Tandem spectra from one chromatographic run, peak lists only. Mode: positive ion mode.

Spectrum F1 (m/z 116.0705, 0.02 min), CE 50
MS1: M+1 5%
116.070 : 22.00
70.065 : 100.00

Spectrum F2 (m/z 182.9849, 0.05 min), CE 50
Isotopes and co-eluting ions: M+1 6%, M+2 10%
154.085 : 40.62
113.964 : 69.58
97.969 : 81.25
72.081 : 86.52
70.065 : 100.00
56.942 : 62.26

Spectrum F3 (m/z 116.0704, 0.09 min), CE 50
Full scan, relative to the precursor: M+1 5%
116.070 : 22.49
70.065 : 100.00

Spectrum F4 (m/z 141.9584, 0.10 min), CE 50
114.091 : 13.33
96.081 : 40.58
70.065 : 100.00
53.058 : 7.89

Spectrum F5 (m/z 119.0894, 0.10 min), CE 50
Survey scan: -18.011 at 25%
115.757 : 28.15
115.430 : 26.32
94.162 : 26.68
93.180 : 28.98
93.013 : 25.76
87.858 : 25.83
73.084 : 100.00
60.863 : 26.76
56.049 : 38.38
47.291 : 24.13
42.491 : 23.35

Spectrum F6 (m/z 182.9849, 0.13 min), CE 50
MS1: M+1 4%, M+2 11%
143.157 : 39.97
127.152 : 42.55
113.963 : 66.41
72.081 : 48.90
70.065 : 100.00
56.942 : 41.77
44.049 : 40.84

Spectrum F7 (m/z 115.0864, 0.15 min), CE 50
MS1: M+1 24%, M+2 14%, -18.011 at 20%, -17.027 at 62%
115.087 : 8.28
70.065 : 100.00

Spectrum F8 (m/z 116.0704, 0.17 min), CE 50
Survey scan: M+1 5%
116.070 : 22.51
70.065 : 100.00

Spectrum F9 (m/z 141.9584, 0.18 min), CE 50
131.851 : 7.04
114.091 : 19.43
96.081 : 41.33
70.065 : 100.00

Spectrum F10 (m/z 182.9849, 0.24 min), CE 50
172.963 : 43.31
127.087 : 47.24
84.044 : 97.27
72.081 : 64.79
70.065 : 100.00

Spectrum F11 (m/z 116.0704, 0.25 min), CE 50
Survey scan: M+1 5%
116.070 : 22.23
70.065 : 100.00

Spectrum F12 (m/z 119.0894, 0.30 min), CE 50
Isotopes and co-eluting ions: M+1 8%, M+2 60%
73.084 : 100.00
72.081 : 42.09
51.645 : 27.98
50.279 : 30.10
43.703 : 30.35

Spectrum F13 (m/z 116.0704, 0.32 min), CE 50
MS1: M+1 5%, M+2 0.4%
116.070 : 22.85
70.065 : 100.00

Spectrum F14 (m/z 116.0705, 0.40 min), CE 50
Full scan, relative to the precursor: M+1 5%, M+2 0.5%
116.070 : 21.86
70.065 : 100.00

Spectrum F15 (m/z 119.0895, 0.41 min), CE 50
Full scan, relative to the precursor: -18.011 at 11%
73.084 : 100.00
69.158 : 24.63
56.058 : 29.10
53.312 : 28.15
45.432 : 27.15

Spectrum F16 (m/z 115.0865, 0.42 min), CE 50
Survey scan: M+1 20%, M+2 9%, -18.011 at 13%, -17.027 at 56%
115.087 : 9.53
70.065 : 100.00

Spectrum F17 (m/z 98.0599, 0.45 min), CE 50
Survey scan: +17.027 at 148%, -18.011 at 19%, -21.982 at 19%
98.060 : 33.06
70.065 : 100.00

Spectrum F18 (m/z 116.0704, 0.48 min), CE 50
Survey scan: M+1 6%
116.070 : 23.11
70.065 : 100.00

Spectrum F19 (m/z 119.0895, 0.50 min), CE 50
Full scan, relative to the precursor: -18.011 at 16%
115.476 : 21.58
89.525 : 19.62
73.084 : 100.00
68.246 : 19.13
54.917 : 18.96
54.007 : 17.79
44.226 : 20.91

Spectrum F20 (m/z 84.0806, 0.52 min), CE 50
84.081 : 100.00
56.049 : 32.37

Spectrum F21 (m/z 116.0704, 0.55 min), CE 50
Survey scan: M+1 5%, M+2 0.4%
116.071 : 24.07
70.065 : 100.00

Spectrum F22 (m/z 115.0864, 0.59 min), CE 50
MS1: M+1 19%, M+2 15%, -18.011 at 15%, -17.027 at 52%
115.087 : 7.70
70.065 : 100.00

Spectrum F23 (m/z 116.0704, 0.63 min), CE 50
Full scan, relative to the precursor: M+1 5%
116.070 : 21.73
70.065 : 100.00

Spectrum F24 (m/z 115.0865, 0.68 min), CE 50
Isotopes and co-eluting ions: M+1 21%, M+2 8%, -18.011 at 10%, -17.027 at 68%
115.087 : 8.04
70.065 : 100.00

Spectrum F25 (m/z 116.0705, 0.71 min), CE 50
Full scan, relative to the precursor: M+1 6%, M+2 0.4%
116.071 : 22.80
70.065 : 100.00

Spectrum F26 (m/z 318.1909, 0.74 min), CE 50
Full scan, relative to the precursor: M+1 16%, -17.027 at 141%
228.435 : 62.60
228.402 : 100.00
72.865 : 15.60

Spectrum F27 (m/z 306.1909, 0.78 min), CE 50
271.171 : 36.94
144.089 : 37.04
107.049 : 36.69
95.086 : 32.62
94.909 : 30.22
92.058 : 100.00
91.054 : 100.00
81.962 : 27.15
79.054 : 32.62
69.070 : 25.56
58.065 : 45.02
57.070 : 27.64
55.054 : 30.37

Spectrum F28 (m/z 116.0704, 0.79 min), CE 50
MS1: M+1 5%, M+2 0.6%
116.070 : 22.27
70.065 : 100.00

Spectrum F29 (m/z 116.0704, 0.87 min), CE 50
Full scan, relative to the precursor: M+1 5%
116.071 : 20.42
70.065 : 100.00

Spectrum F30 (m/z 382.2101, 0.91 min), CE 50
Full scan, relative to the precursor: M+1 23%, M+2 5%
382.215 : 50.98
269.116 : 52.83
257.204 : 40.33
122.016 : 42.80
110.071 : 75.88
93.931 : 39.06
84.081 : 48.51
70.065 : 100.00
60.894 : 44.34
54.935 : 43.29

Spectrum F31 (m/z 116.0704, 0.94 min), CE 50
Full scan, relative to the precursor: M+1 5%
116.070 : 19.92
70.065 : 100.00

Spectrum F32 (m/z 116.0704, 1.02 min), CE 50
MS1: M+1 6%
116.071 : 21.12
70.065 : 100.00

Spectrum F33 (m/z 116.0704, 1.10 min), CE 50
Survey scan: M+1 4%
116.070 : 20.37
70.065 : 100.00

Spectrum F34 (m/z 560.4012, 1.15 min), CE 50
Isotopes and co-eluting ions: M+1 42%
331.741 : 34.52
138.030 : 38.43
94.111 : 32.06
94.062 : 39.50
86.096 : 54.79
72.081 : 100.00
70.065 : 66.75

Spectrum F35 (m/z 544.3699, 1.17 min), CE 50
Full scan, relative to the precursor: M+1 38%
535.987 : 27.69
266.066 : 27.15
238.292 : 28.20
237.802 : 26.66
229.154 : 32.06
97.948 : 30.08
86.096 : 46.56
77.068 : 28.59
72.081 : 48.27
70.065 : 100.00

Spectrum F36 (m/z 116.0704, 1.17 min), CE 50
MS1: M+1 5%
116.071 : 21.39
70.065 : 100.00

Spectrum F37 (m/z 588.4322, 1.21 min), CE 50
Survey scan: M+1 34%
534.176 : 32.15
370.359 : 37.52
209.994 : 32.20
115.981 : 32.64
86.096 : 100.00
70.065 : 65.92

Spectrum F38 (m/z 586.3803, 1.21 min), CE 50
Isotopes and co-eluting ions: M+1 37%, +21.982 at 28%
524.078 : 13.93
228.424 : 27.42
95.446 : 11.73
86.096 : 100.00
70.065 : 15.78

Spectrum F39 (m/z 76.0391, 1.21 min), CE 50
76.039 : 100.00
60.827 : 23.55

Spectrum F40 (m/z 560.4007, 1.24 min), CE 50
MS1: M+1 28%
426.983 : 95.12
354.735 : 81.25
177.044 : 100.00
160.134 : 86.23
86.097 : 91.80
72.081 : 95.70

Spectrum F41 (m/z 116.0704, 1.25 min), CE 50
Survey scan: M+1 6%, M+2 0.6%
116.071 : 23.25
70.065 : 100.00

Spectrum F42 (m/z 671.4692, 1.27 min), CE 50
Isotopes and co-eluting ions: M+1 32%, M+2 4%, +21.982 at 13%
515.281 : 38.43
205.175 : 38.55
183.150 : 76.76
169.134 : 100.00
103.925 : 34.08
86.096 : 68.80
72.081 : 43.51

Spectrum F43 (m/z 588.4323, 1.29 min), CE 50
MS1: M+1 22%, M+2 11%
228.417 : 100.00
108.199 : 4.97
86.096 : 10.29
70.065 : 8.28

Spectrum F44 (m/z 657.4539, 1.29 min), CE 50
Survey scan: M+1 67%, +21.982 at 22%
228.406 : 94.48
211.144 : 17.60
122.216 : 17.09
107.618 : 18.46
70.065 : 100.00

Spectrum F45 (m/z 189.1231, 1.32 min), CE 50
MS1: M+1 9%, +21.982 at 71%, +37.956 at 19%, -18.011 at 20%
121.076 : 29.44
86.096 : 100.00
72.081 : 93.70
44.049 : 58.20

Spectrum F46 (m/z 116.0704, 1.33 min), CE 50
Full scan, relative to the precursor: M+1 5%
116.070 : 22.12
70.065 : 100.00

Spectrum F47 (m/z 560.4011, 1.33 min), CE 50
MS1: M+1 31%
465.847 : 18.75
252.900 : 21.86
249.461 : 22.16
228.429 : 100.00
228.398 : 32.35
136.564 : 18.59
121.660 : 18.01
93.943 : 17.64
69.570 : 19.41
61.328 : 17.76

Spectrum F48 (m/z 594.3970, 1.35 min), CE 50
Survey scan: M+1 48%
585.020 : 20.41
251.149 : 23.54
228.418 : 100.00
132.682 : 18.30
73.022 : 18.70
71.279 : 18.66

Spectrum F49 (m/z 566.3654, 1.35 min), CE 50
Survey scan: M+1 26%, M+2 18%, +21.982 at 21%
311.312 : 100.00
283.283 : 57.62
282.279 : 64.79
247.000 : 50.29

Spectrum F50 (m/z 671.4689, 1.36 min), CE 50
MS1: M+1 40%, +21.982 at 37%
558.322 : 66.89
482.276 : 58.15
373.858 : 60.30
103.129 : 68.65
86.096 : 100.00
72.081 : 69.73

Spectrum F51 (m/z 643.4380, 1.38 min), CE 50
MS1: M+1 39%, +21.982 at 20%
391.449 : 9.14
228.426 : 100.00
228.395 : 24.66
151.011 : 7.80
148.752 : 7.31
145.759 : 7.39
114.285 : 8.75
74.496 : 7.80
70.065 : 35.52

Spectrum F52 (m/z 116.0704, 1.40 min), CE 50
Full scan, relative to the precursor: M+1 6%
116.070 : 23.34
70.065 : 100.00

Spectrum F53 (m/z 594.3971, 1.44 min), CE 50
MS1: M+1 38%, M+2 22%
456.815 : 19.17
393.800 : 20.50
228.406 : 100.00
151.538 : 17.19
124.467 : 19.14
115.694 : 15.41
65.705 : 18.12

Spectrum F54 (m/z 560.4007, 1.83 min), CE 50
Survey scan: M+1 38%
351.663 : 38.04
164.023 : 28.88
86.096 : 85.60
84.116 : 28.71
72.081 : 100.00
70.065 : 93.60

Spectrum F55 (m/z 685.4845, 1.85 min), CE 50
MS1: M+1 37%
342.237 : 17.57
211.145 : 36.06
183.149 : 100.00
86.096 : 98.54

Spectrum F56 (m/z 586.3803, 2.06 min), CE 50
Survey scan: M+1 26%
241.748 : 25.68
226.009 : 25.32
116.877 : 31.01
91.006 : 27.59
86.097 : 100.00
70.065 : 42.29

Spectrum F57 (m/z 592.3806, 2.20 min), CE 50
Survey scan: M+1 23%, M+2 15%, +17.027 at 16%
245.246 : 81.25
216.746 : 91.02
120.081 : 85.40
72.081 : 100.00

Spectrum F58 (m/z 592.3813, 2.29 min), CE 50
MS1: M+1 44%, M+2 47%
538.695 : 72.66
440.261 : 81.15
71.884 : 72.27
70.065 : 100.00

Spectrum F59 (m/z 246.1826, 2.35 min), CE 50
87.100 : 62.30
86.096 : 100.00
69.070 : 3.87

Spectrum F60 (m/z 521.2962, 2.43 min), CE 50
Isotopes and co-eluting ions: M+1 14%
443.445 : 15.21
228.417 : 100.00
193.663 : 14.15
145.280 : 13.77
123.392 : 13.59
115.576 : 12.04
86.096 : 16.41
85.575 : 12.98
60.523 : 13.32

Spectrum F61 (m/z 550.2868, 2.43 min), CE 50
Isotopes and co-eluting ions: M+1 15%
228.450 : 18.37
228.406 : 50.73
228.352 : 8.19
102.515 : 9.41
86.096 : 100.00
85.405 : 9.05
84.317 : 9.28
75.316 : 9.66
73.092 : 8.52
61.454 : 8.84

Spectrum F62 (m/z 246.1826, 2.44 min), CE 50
87.100 : 63.92
86.096 : 100.00

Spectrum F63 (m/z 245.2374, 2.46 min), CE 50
86.096 : 100.00

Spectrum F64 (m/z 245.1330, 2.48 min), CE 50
228.423 : 6.54
86.096 : 100.00

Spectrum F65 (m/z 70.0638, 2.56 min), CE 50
70.065 : 100.00
68.049 : 0.64
43.054 : 1.30

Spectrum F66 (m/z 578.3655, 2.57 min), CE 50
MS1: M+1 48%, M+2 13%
514.160 : 40.67
482.882 : 47.90
94.988 : 40.21
86.097 : 53.71
72.081 : 42.63
70.065 : 100.00

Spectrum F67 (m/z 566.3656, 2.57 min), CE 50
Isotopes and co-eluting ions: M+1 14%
458.941 : 87.45
295.739 : 100.00
130.168 : 81.64
70.065 : 90.58

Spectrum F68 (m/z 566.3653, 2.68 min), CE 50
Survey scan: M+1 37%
461.030 : 13.32
228.421 : 100.00
228.376 : 29.13
228.113 : 12.37
194.564 : 12.73
184.355 : 12.21
162.505 : 12.22
152.427 : 12.84

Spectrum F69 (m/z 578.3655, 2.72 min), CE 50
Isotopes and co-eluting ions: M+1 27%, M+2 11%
371.395 : 45.83
225.924 : 42.04
110.071 : 50.73
90.888 : 43.99
86.096 : 75.83
70.065 : 100.00

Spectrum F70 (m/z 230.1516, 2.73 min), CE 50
86.096 : 4.00
72.081 : 3.42
71.068 : 54.35
70.065 : 100.00

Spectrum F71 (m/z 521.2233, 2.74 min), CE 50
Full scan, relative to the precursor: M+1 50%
412.442 : 34.20
325.489 : 29.03
228.421 : 100.00
140.038 : 36.74
134.766 : 30.86
108.184 : 32.89
64.607 : 33.13
64.175 : 29.66

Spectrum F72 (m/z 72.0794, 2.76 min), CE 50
72.081 : 93.60
57.057 : 14.66
55.054 : 100.00

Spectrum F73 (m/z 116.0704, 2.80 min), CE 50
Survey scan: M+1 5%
116.070 : 21.85
70.065 : 100.00

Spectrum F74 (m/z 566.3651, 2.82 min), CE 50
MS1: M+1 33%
288.209 : 100.00
236.239 : 86.62
75.927 : 98.93
72.037 : 98.00

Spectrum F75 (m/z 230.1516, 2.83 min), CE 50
86.096 : 4.21
71.068 : 52.59
70.065 : 100.00

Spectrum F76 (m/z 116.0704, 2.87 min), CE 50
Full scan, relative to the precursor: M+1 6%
116.070 : 22.24
70.065 : 100.00

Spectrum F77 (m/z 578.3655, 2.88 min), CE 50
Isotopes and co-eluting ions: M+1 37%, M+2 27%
313.941 : 26.78
120.081 : 34.50
86.096 : 74.22
70.065 : 100.00

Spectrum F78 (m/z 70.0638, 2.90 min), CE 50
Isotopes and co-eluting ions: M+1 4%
70.065 : 100.00
68.049 : 0.77
43.054 : 0.97

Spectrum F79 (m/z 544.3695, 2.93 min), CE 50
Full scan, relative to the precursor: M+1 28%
229.155 : 29.20
86.096 : 12.34
72.081 : 18.13
70.065 : 100.00

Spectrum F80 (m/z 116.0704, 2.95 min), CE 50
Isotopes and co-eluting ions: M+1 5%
116.070 : 20.51
70.065 : 100.00

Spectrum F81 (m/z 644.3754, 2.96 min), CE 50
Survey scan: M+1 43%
521.529 : 33.42
293.012 : 25.51
251.151 : 75.00
138.923 : 27.42
110.071 : 100.00
86.096 : 36.94
70.065 : 70.95

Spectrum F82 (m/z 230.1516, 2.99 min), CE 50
86.096 : 3.57
71.068 : 52.93
70.065 : 100.00

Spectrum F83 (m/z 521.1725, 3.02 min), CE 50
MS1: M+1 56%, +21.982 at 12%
213.088 : 52.83
167.082 : 80.42
150.058 : 68.75
104.053 : 48.78
87.106 : 26.76
84.044 : 100.00
75.900 : 27.05
61.011 : 30.35
56.050 : 47.41

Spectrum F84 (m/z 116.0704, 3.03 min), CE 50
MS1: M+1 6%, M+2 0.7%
116.071 : 20.80
70.065 : 100.00

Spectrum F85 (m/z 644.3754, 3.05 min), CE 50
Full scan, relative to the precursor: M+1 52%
329.230 : 70.90
251.151 : 100.00
110.071 : 72.12
86.096 : 96.78
70.065 : 94.14

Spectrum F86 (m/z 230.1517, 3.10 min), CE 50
86.096 : 4.09
71.068 : 50.15
70.065 : 100.00

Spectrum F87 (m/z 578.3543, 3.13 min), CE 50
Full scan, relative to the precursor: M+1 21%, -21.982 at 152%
228.418 : 100.00
159.924 : 10.31
121.469 : 11.18
120.082 : 9.99
70.065 : 54.35

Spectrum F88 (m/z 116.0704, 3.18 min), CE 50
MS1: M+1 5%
116.070 : 21.09
70.065 : 100.00

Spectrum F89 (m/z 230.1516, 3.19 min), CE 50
86.096 : 3.33
71.068 : 51.17
70.065 : 100.00

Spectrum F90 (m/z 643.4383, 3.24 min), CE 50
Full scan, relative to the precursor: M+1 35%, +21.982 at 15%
435.322 : 29.59
185.165 : 40.92
116.070 : 45.36
86.097 : 92.82
72.081 : 86.43
70.065 : 100.00
68.097 : 29.79

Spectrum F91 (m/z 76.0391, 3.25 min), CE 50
76.039 : 100.00
56.355 : 19.17
41.809 : 23.17

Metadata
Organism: Escherichia coli
Instrument: Thermo Orbitrap Exploris 240
Time: 2 h
Treatment: untreated growth control
Strain: clinical isolate
Material: culture supernatant
Run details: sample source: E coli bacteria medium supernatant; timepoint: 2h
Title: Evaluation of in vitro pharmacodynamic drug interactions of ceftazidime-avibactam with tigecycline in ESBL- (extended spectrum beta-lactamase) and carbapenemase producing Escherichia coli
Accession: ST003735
